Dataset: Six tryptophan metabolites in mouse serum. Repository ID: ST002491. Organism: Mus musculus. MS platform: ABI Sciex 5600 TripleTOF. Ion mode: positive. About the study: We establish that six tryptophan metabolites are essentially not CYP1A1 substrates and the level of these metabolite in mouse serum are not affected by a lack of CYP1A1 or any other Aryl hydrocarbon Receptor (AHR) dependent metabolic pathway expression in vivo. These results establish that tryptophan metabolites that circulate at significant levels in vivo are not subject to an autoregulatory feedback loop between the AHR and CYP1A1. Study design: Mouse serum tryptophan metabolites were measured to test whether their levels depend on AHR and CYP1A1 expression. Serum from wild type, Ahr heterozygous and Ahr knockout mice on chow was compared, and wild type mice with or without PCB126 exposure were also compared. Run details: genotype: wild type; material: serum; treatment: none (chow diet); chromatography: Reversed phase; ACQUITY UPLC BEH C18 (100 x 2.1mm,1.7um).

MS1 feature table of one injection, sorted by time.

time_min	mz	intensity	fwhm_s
0.17	257.146	1.3e2	18
0.26	295.841	1.1e2	36
0.26	348.068	9.8e1	23
0.26	157.085	6.6e1	18
0.30	90.903	6.3e1	16
0.30	132.904	4.3e1	34
0.30	164.920	3.7e1	34
0.35	355.106	6.3e1	44
0.35	216.097	5.0e1	31
0.35	213.110	4.6e1	21
0.35	102.091	4.1e1	26
0.39	373.222	4.4e1	13
0.43	338.841	7.9e1	31
0.43	114.091	5.9e1	28
0.43	263.901	5.1e1	23
0.43	121.064	4.8e1	13
0.43	285.849	4.4e1	23
0.48	279.160	6.2e1	23
0.48	315.177	5.7e1	26
0.52	392.285	1.0e2	23
0.52	323.831	5.3e1	21
0.52	171.099	4.5e1	34
0.52	341.842	4.4e1	16
0.56	301.140	7.3e1	26
0.56	123.080	7.0e1	13
0.56	273.166	5.8e1	18
0.56	186.980	5.7e1	23
0.56	161.011	4.7e1	13
0.56	145.049	3.6e1	23
0.56	187.107	3.3e1	23
0.61	55.007	1.6e2	31
0.61	249.185	1.1e2	21
0.61	341.094	1.0e2	34
0.61	204.096	9.0e1	10
0.61	206.948	5.9e1	23
0.61	265.861	5.4e1	23
0.61	191.103	5.3e1	39
0.61	301.852	5.2e1	21
0.61	183.075	5.0e1	18
0.61	60.044	3.8e1	21
